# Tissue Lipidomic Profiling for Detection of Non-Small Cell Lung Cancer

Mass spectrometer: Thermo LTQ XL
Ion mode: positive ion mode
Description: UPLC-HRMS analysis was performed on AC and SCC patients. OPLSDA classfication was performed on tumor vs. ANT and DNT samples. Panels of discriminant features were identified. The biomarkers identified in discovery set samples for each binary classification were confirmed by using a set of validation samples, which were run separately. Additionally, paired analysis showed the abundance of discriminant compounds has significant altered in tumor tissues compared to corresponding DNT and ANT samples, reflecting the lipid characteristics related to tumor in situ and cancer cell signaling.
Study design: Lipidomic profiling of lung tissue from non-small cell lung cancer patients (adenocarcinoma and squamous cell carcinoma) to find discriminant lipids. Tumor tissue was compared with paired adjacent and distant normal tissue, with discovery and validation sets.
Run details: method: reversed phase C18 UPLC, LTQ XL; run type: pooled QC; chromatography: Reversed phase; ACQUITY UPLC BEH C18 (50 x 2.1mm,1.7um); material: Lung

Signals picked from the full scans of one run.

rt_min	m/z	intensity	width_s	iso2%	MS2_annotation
15.36	642.602	6.6e4	26	-
15.36	1204.773	5.0e4	35	26
15.36	710.628	3.5e4	26	-
15.36	912.762	1.8e4	53	-
15.36	886.745	1.5e4	35	-
15.50	650.644	3.1e5	35	-
15.50	788.675	1.4e5	44	-
15.50	898.723	4.3e4	35	-
15.50	736.642	3.8e4	44	-
15.50	914.779	2.2e4	52	-
15.50	676.658	2.1e4	35	-
15.50	860.635	1.8e4	43	-
15.50	922.721	1.7e4	26	-
15.65	888.762	3.5e4	43	-
15.65	916.793	2.6e4	43	-
15.79	121.122	4.5e5	26	-
15.79	738.659	1.7e5	26	-
15.79	712.643	9.7e4	35	-
15.79	858.724	2.4e4	52	-
15.94	102.127	5.1e5	85	-	C6H16N+
15.94	816.706	1.9e5	27	-
15.94	790.690	1.5e5	35	-
15.94	874.652	1.2e5	62	12
15.94	764.675	1.2e5	35	-
15.94	843.725	5.2e4	27	-
15.94	890.778	3.1e4	61	-
15.94	726.658	1.8e4	53	-
16.08	880.719	2.7e6	35	-
16.08	894.755	1.1e6	27	-
16.08	868.739	2.8e5	35	-
16.08	778.690	7.1e4	44	-
16.08	752.674	5.0e4	35	-
16.24	844.739	1.8e6	36	-	TG 50:4, C53H94O6 [M+NH4]+
16.24	818.723	1.2e6	27	-
16.24	792.708	1.0e6	27	-
16.24	766.692	5.1e5	36	-
16.24	970.781	1.5e5	35	-
16.24	740.675	1.1e5	36	-
16.24	804.706	2.4e4	36	-
16.38	896.771	2.9e6	25	-	TG 54:6, C57H98O6 [M+NH4]+
16.38	870.755	2.9e6	27	-	TG 52:5, C55H96O6 [M+NH4]+
16.38	920.771	2.4e6	27	-
16.38	780.707	4.2e5	34	-
16.38	806.723	3.2e5	25	-
16.38	972.799	1.6e5	34	-
16.38	754.690	1.1e5	34	-
16.38	901.723	5.9e4	25	-
16.38	998.814	5.4e4	34	-
16.38	198.151	2.1e4	42	-
16.53	846.756	6.2e6	24	-	TG 50:3, C53H96O6 [M+NH4]+
16.53	820.740	2.8e6	24	-
16.53	922.785	1.7e6	33	-
16.53	794.723	1.6e6	24	-
16.53	768.707	3.2e5	33	-
16.53	832.738	1.2e5	33	-
16.53	925.784	4.0e4	33	-
16.53	200.033	2.2e4	33	-
16.65	872.771	1.2e7	33	-
16.65	898.786	7.5e6	33	-	TG 54:5, C57H100O6 [M+NH4]+
16.65	948.800	8.8e5	24	-
16.65	782.722	3.4e5	24	-
16.65	893.697	2.1e5	24	-
16.65	974.814	1.3e5	24	-
16.65	903.739	9.2e4	42	-
16.65	1464.987	7.2e4	24	-
16.65	1076.934	4.8e4	42	-
16.65	198.148	3.7e4	49	-
16.78	1467.007	3.8e6	33	39
16.78	924.801	3.7e6	33	-	TG 56:6, C59H102O6 [M+NH4]+
16.78	808.739	9.7e5	24	-
16.78	834.754	8.0e5	24	-
16.78	950.815	6.3e5	33	-
16.78	121.122	6.0e5	60	-
16.78	860.770	3.8e5	24	-
16.78	886.784	2.5e5	42	-
16.78	163.004	2.3e5	26	-
16.78	163.115	2.0e5	26	-
16.78	1491.003	2.0e5	33	-
16.78	1440.988	1.8e5	33	45
16.78	1450.976	4.4e4	42	-
16.78	1471.956	4.2e4	26	-
16.78	198.146	3.8e4	58	-
16.78	1473.967	1.9e4	42	-
16.78	428.336	1.6e4	58	-
16.78	800.111	1.5e4	60	-
16.94	874.785	9.8e6	26	-
16.94	900.799	5.9e6	33	-
16.94	848.771	3.7e6	42	-	TG 50:2, C53H98O6 [M+NH4]+
16.94	822.754	1.5e6	42	-
16.94	796.738	4.4e5	26	-
16.94	952.830	3.1e5	33	-
16.94	888.799	2.4e5	25	-
16.94	895.712	1.7e5	42	-
16.94	879.737	1.2e5	26	-
16.94	922.732	6.0e4	33	-
16.94	905.752	5.9e4	26	-
16.94	978.844	5.4e4	33	-
16.94	912.799	4.5e4	26	-
16.94	843.682	2.1e4	75	-
17.08	836.770	6.4e5	25	-
17.08	810.754	4.7e5	33	11
17.08	862.785	3.8e5	33	-
17.08	907.769	9.2e4	25	-
17.08	914.814	3.7e4	33	-
17.08	883.763	2.1e4	42	-
17.20	902.817	5.0e6	34	26	TG 54:3, C57H104O6 [M+NH4]+
17.20	877.805	5.0e6	34	4
17.20	850.786	4.5e6	34	6
17.20	824.770	1.6e6	25	-
17.20	102.127	5.2e5	43	-
17.20	897.728	1.3e5	25	-
17.20	890.814	1.2e5	34	-
17.20	855.739	8.5e4	34	-
17.20	955.849	5.5e4	25	-
17.20	876.837	5.0e4	42	-
17.20	872.716	3.3e4	75	-
17.20	845.697	2.4e4	34	-
17.20	829.721	2.2e4	25	-
17.20	916.829	2.0e4	34	-
17.35	930.846	4.8e5	25	-
17.35	864.800	1.9e5	34	-
17.35	925.759	3.2e4	43	-
17.50	893.834	5.0e4	35	-
17.50	918.845	4.3e4	43	-
17.50	836.802	2.1e4	60	-
17.64	907.849	1.8e5	35	-
17.64	881.835	9.6e4	35	-
17.64	958.877	4.8e4	35	-
